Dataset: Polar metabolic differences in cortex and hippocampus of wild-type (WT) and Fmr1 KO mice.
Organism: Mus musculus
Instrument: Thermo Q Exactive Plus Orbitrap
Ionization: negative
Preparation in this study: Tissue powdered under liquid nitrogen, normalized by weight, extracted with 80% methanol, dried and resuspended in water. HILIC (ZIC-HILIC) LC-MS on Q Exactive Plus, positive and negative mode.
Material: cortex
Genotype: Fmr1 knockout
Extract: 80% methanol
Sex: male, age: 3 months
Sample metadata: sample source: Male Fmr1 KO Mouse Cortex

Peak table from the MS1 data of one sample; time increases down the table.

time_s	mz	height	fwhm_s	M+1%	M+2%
599	196.894	3.2e4	7	-	-
599	100.984	3.1e4	7	-	-
599	325.520	1.4e5	21	-	-
599	265.148	1.3e5	40	-	-
599	297.153	1.3e5	20	22	-
599	356.862	3.6e4	14	-	-
599	298.046	3.1e4	13	-	-
600	339.200	1.3e5	24	29	-
600	387.010	1.1e5	10	-	-
600	417.021	8.8e4	11	-	-
600	528.960	8.3e4	20	-	-
600	237.902	7.5e4	11	-	-
600	625.947	6.5e4	10	-	-
600	529.956	5.3e4	16	-	-
600	225.985	5.1e4	5	-	-
600	256.910	5.0e4	14	-	-
600	176.943	4.7e4	6	-	-
600	156.935	4.4e4	13	-	-
600	145.086	4.3e4	10	-	-
600	202.942	3.9e4	6	-	-
601	311.169	2.9e5	22	-	-
601	296.870	1.0e5	11	-	-
601	565.084	9.1e4	13	-	-
601	625.935	5.9e4	22	-	-
601	326.188	5.8e4	26	-	-
601	315.958	5.3e4	9	-	-
601	326.935	4.6e4	9	-	-
601	484.098	3.7e4	17	-	-
601	308.924	3.1e4	10	-	-
602	314.880	2.9e5	11	-	-
602	323.029	2.2e5	18	-	-
602	316.954	1.8e5	9	-	-
602	568.056	1.4e5	14	-	-
602	179.047	1.2e5	13	-	-
602	94.037	1.1e5	329	-	-
602	398.956	1.1e5	9	-	-
602	225.061	7.2e4	21	-	-
602	314.065	6.4e4	13	-	-
602	137.060	5.1e4	6	-	-
602	435.055	4.5e4	13	-	-
602	112.039	4.2e4	6	-	-
602	336.877	4.2e4	13	-	-
602	500.972	4.1e4	14	-	-
602	545.969	3.2e4	17	-	-
602	482.102	3.3e5	20	-	-
602	652.047	2.1e5	22	-	-
602	299.015	1.6e5	15	11	-
602	284.023	6.0e4	12	-	-
603	527.957	3.2e5	20	-	-
603	96.008	2.3e5	6	-	-
603	219.036	6.9e4	16	-	-
603	205.052	6.8e4	17	-	-
603	177.040	5.8e4	16	-	-
603	238.899	5.2e4	9	-	-
603	103.058	5.1e4	6	-	-
603	203.067	4.9e4	10	-	-
603	366.109	4.4e4	11	-	-
603	237.988	3.8e4	7	-	-
604	329.022	2.4e5	15	10	-
604	357.071	1.3e5	12	-	-
604	565.094	1.3e5	16	-	-
604	235.013	5.9e4	13	-	-
604	312.464	4.6e4	13	-	-
605	201.037	1.9e5	17	-	-
605	279.567	1.8e5	16	-	-
605	99.007	1.3e5	20	-	-
605	562.141	7.9e4	10	-	-
605	175.946	7.9e4	11	-	-
605	159.029	7.7e4	16	-	-
605	593.124	7.5e4	11	-	-
605	483.106	6.7e4	21	-	-
605	255.913	6.1e4	14	-	-
605	236.988	6.0e4	13	-	-
605	97.028	5.8e4	9	-	-
605	643.026	5.4e4	12	-	-
605	282.522	5.3e4	7	-	-
605	199.097	3.5e4	9	-	-
605	367.105	1.6e5	10	-	-
605	300.979	9.4e4	12	-	-
605	397.080	7.4e4	11	-	-
605	379.069	6.9e4	13	-	-
605	540.994	6.4e4	13	-	-
605	362.996	5.4e4	11	-	-
605	504.096	5.4e4	17	-	-
605	369.977	3.3e4	10	-	-
606	272.000	3.2e5	13	8	-
606	285.019	2.1e5	10	-	-
606	359.120	1.6e5	10	-	-
606	396.067	1.5e5	12	24	-
606	263.475	1.4e5	21	20	-
606	317.099	1.3e5	16	-	-
606	252.924	9.1e4	13	-	-
606	283.030	7.8e4	12	-	-
606	113.023	6.9e4	23	-	-
606	542.929	5.1e4	10	-	-
606	537.042	4.0e4	14	-	-
606	423.023	3.7e4	23	-	-
606	314.965	3.5e4	11	-	-
606	361.008	3.4e4	11	-	-
606	359.032	9.6e4	11	-	-
606	480.972	9.0e4	13	-	-
606	308.978	7.2e4	17	-	-
606	373.035	7.2e4	7	-	-
606	226.996	6.1e4	12	-	-
606	609.088	4.6e4	14	-	-
606	653.050	4.1e4	27	-	-
606	302.910	3.7e4	13	-	-
606	421.103	3.6e4	11	-	-
606	453.020	3.3e4	18	-	-
606	324.032	3.1e4	16	-	-
606	280.013	3.1e4	16	-	-
608	282.020	2.6e5	17	-	-
608	503.092	2.5e5	13	-	-
608	234.913	1.8e5	13	-	-
608	75.007	1.8e5	21	-	-
608	576.091	1.4e5	11	20	-
608	141.018	1.2e5	19	-	-
608	179.063	1.1e5	17	-	-
608	345.040	7.0e4	17	-	-
608	623.135	7.0e4	13	-	-
608	587.030	6.4e4	16	-	-
608	685.007	6.2e4	14	-	-
608	240.547	4.9e4	7	-	-
608	326.021	3.8e4	11	-	-
608	394.068	2.6e5	14	-	-
608	533.103	1.1e5	16	-	-
608	668.148	4.2e4	20	-	-
608	422.088	4.0e4	21	-	-
608	221.012	3.2e4	11	-	-
609	189.051	2.2e5	16	-	-
609	226.035	1.7e5	26	-	-
609	241.083	9.5e4	27	-	-
609	323.079	6.4e4	11	-	-
609	211.001	6.1e4	21	-	-
609	390.955	5.9e4	15	-	-
609	75.771	5.5e4	27	-	-
609	97.149	3.6e4	7	-	-
609	81.044	3.3e4	6	-	-
609	460.028	2.0e5	19	-	-
609	482.010	1.3e5	23	-	-
609	286.070	9.0e4	26	-	-
609	630.279	7.3e4	29	-	-
609	349.054	6.1e4	39	-	-
609	537.073	5.2e4	20	-	-
609	644.294	3.3e4	26	-	-
610	114.018	3.3e5	6	-	-
610	112.039	1.7e5	4	-	-
610	170.996	1.6e5	84	-	-
610	289.116	8.7e4	12	-	-
610	273.038	8.3e4	4	-	-
610	127.050	4.5e4	14	-	-
610	110.999	4.3e4	11	-	-
610	214.035	3.9e4	14	-	-
611	357.000	2.4e5	64	-	-
611	287.078	2.3e5	27	-	-
611	406.183	3.4e4	14	-	-
611	475.087	3.3e4	29	-	-
611	303.028	3.3e4	8	-	-
612	620.021	1.2e5	20	-	-
612	328.937	9.3e4	20	-	-
612	91.029	8.5e4	13	-	-
612	303.060	7.1e4	27	-	-
612	123.055	5.2e4	13	-	-
612	149.008	4.6e4	16	-	-
612	303.055	4.2e4	18	-	-
612	579.987	4.0e4	23	-	-
612	356.388	8.4e4	4	-	-
612	444.091	5.9e4	20	-	-
613	152.985	3.1e5	17	-	-
613	742.070	2.3e5	21	26	-
613	425.006	1.1e5	27	-	-
613	80.964	8.7e4	29	-	-
613	182.996	8.4e4	23	-	-
613	155.045	8.3e4	34	-	-
613	262.963	6.4e4	20	-	-
613	206.163	4.3e4	22	-	-
613	747.092	4.0e4	13	-	-
613	381.061	4.0e4	26	-	-
614	461.028	2.7e5	27	24	-
614	481.050	1.8e5	17	-	-
614	444.019	1.2e5	28	-	-
614	465.150	9.5e4	14	-	-
614	285.057	9.1e4	26	-	-
614	616.263	6.9e4	29	-	-
615	536.069	2.1e5	17	-	-
615	109.039	2.1e5	14	-	-
615	162.957	7.0e4	171	-	-
615	157.051	5.1e4	16	-	-
615	135.044	4.1e4	29	-	-
615	199.133	3.4e4	7	-	-
615	356.722	3.2e4	16	-	-
615	384.033	2.0e5	19	17	-
615	629.276	1.9e5	33	-	-
615	643.291	9.2e4	29	-	-
615	601.244	8.3e4	32	-	-
615	309.506	8.1e4	17	-	-
615	467.045	4.7e4	17	-	-
616	725.110	2.9e5	14	-	-
616	182.045	8.5e4	27	-	-
616	150.041	5.7e4	17	-	-
616	124.039	5.3e4	41	-	-
616	147.067	4.7e4	6	-	-
616	302.011	4.3e4	19	-	-
616	303.137	3.2e4	7	-	-
616	90.513	3.2e4	16	-	-
616	186.114	3.1e4	7	-	-
616	427.076	6.2e4	19	-	-
616	482.054	3.5e4	16	-	-
618	282.085	2.0e5	18	-	-
618	615.260	1.8e5	32	-	-
618	440.028	1.0e5	22	-	-
618	195.991	7.4e4	22	-	-
618	138.019	3.6e4	11	-	-
618	233.191	3.2e4	6	-	-
618	666.142	3.2e5	19	24	-
618	380.015	1.8e5	27	12	-
618	426.085	1.1e5	19	-	-
618	362.027	9.2e4	19	-	-
618	511.105	3.9e4	17	-	-
618	604.119	3.2e4	14	-	-
619	121.028	3.1e5	9	-	-
619	115.075	3.0e5	84	-	-
619	393.008	8.4e4	19	-	-
619	285.060	7.4e4	9	-	-
619	726.112	7.0e4	13	-	-
619	181.023	6.7e4	16	-	-
619	623.083	4.7e4	19	41	-
619	638.147	4.3e4	16	-	-
619	151.539	4.2e4	20	-	-
619	548.044	4.1e4	14	-	-
619	86.023	3.7e4	6	-	-
619	220.146	3.6e4	11	-	-
619	146.081	3.5e4	23	-	-
619	459.066	3.5e4	23	-	-
619	481.001	3.4e4	20	-	-
619	199.001	3.1e4	7	-	-
619	519.994	7.3e4	21	-	-
619	285.094	3.6e4	11	-	-
620	96.008	2.9e5	6	-	-
620	143.107	2.7e5	100	-	-
620	244.046	7.1e4	12	-	-
620	536.086	6.1e4	22	-	-
621	350.103	5.5e4	11	-	-
622	130.032	2.9e5	17	-	-
622	108.037	6.1e4	20	-	-
622	129.042	4.6e4	13	-	-
622	500.083	4.4e4	17	-	-
622	688.124	4.2e4	16	-	-
622	103.058	4.0e4	57	-	-
622	220.178	3.5e4	22	-	-
622	332.021	3.3e4	19	-	-
622	325.065	1.8e5	19	-	-
623	535.586	1.6e5	24	-	-
623	200.056	1.1e5	24	-	-
623	80.964	7.9e4	6	-	-
623	370.978	5.5e4	16	-	-
623	121.518	4.7e4	12	-	-
623	156.066	4.6e4	22	-	-
623	513.022	4.0e4	16	-	-
623	285.052	3.4e4	6	-	-
623	495.111	3.2e4	24	-	-
624	569.239	8.7e4	27	25	-
625	151.037	3.0e5	23	-	-
625	622.081	2.0e5	16	-	-
625	145.061	1.2e5	6	-	-
625	114.018	1.1e5	6	-	-
625	147.048	8.5e4	9	-	-
625	137.040	8.4e4	19	-	-
625	213.143	3.6e4	26	-	-
625	428.098	3.5e4	6	-	-
625	502.984	3.2e4	26	-	-
625	341.039	3.1e4	14	-	-
626	332.031	3.6e4	23	-	-
626	100.039	3.5e4	25	-	-
626	285.086	6.3e4	10	-	-
626	306.908	4.3e4	23	-	-
628	545.103	2.6e5	14	23	-
628	423.042	7.6e4	16	-	-
628	80.963	6.3e4	6	-	-
628	166.065	3.3e4	19	-	-
628	402.011	2.4e5	21	-	-
628	445.015	1.3e5	18	12	-
628	585.096	3.1e4	13	-	-
629	125.023	2.6e5	36	-	-
629	373.066	6.1e4	13	-	-
629	318.094	4.6e4	24	-	-
629	138.019	3.5e4	10	-	-
629	535.118	1.5e5	14	23	-
631	175.043	1.5e5	6	-	-
631	257.078	1.1e5	16	12	-
631	297.071	8.6e4	13	-	-
631	395.047	4.3e4	13	-	-
631	461.082	3.4e4	12	-	-
631	402.080	3.3e4	15	-	-
632	254.991	2.6e5	24	-	-
632	91.029	1.2e5	12	-	-
633	145.051	1.6e5	10	-	-
633	131.035	1.5e5	9	-	-
633	416.966	7.7e4	35	-	-
633	80.964	7.3e4	10	-	-
633	549.098	5.6e4	13	18	-
633	124.050	4.8e4	9	-	-
633	475.061	4.6e4	13	-	-
633	242.015	3.4e4	18	-	-
633	127.050	3.2e4	12	-	-
633	155.107	3.1e4	52	-	-
634	378.981	7.3e4	23	-	-
635	216.928	8.5e4	38	-	-
635	243.062	8.1e4	16	-	-
635	501.042	7.1e4	13	14	-
635	318.989	7.0e4	19	-	-
635	132.867	3.6e4	32	-	-
635	164.115	3.1e4	20	-	-
635	314.880	4.6e4	20	-	-
636	519.052	2.5e5	23	-	-
636	304.079	1.0e5	16	-	-
636	206.163	4.4e4	9	-	-
636	173.117	3.6e4	44	-	-
636	387.045	3.5e4	9	-	-
636	348.105	3.2e4	19	-	-
637	665.069	5.5e4	22	22	-
638	118.997	7.1e4	20	-	-
638	414.977	5.9e4	15	-	-
638	566.107	3.4e4	22	-	-
639	337.000	2.3e5	17	-	-
639	90.008	1.5e5	64	-	-
639	457.051	7.2e4	9	13	-
639	398.956	6.9e4	20	-	-
639	110.035	6.5e4	35	-	-
639	216.089	5.2e4	6	-	-
639	176.499	4.4e4	16	-	-
639	116.024	4.4e4	19	-	-
639	187.062	4.3e4	7	-	-
639	450.982	4.2e4	16	-	-
639	312.891	4.2e4	25	-	-
639	99.044	3.2e4	22	-	-
639	204.998	3.2e4	16	-	-
640	338.067	8.2e4	15	-	-
640	472.964	5.4e4	18	-	-
640	520.056	3.7e4	23	40	-
641	121.040	2.4e5	26	-	-
641	148.051	1.8e5	25	-	-
641	83.024	1.8e5	31	-	-
641	374.986	1.7e5	17	10	-
641	145.051	1.6e5	9	-	-
641	136.051	1.3e5	25	-	-
641	131.035	1.1e5	7	-	-
641	613.035	1.1e5	16	-	-
641	147.067	9.0e4	7	-	-
641	186.078	8.4e4	7	-	-
641	281.004	7.8e4	23	-	-
641	149.008	7.7e4	20	-	-
641	107.024	7.2e4	23	-	-
641	570.942	4.0e4	16	-	-
641	707.017	4.0e4	12	-	-
641	136.948	3.5e4	42	-	-
641	190.073	3.5e4	6	-	-
641	103.039	3.1e4	20	-	-
641	225.089	3.1e4	15	-	-
642	165.040	1.8e5	26	-	-
642	209.030	1.3e5	28	-	-
642	234.913	1.2e5	26	-	-
642	214.996	7.0e4	16	-	-
642	187.024	6.8e4	31	-	-
642	190.035	5.7e4	15	-	-
642	352.020	3.8e4	25	-	-
642	510.948	3.7e4	15	-	-
642	125.035	3.6e4	15	-	-
642	84.008	3.2e4	7	-	-
644	273.038	1.9e5	17	11	-
644	427.005	1.2e5	12	-	-
644	518.085	4.6e4	16	-	-
645	80.964	6.6e4	7	-	-
645	114.018	4.8e4	22	-	-
645	668.066	4.7e4	22	-	-
645	567.067	4.2e4	23	-	-
647	614.144	1.3e5	17	18	-
647	92.024	1.1e5	25	-	-
647	107.043	8.3e4	23	-	-
647	202.073	8.2e4	12	-	-
647	172.062	7.8e4	17	-	-
647	198.078	7.3e4	12	-	-
647	334.958	6.7e4	13	-	-
647	173.046	5.9e4	12	-	-
647	146.035	5.8e4	10	-	-
647	216.089	5.2e4	10	-	-
647	304.061	5.2e4	19	-	-
647	184.062	4.7e4	10	-	-
647	709.120	4.6e4	19	-	-
647	94.029	4.4e4	36	-	-
647	225.089	4.3e4	3	-	-
647	86.023	4.0e4	28	-	-
647	127.050	3.4e4	26	-	-
647	753.085	3.4e4	6	-	-
647	474.059	3.4e4	15	-	-
647	305.571	3.1e5	19	-	-
647	505.062	5.8e4	16	22	-
647	649.100	4.5e4	19	30	-
648	244.952	3.3e5	16	-	-
648	156.935	1.2e5	17	-	-
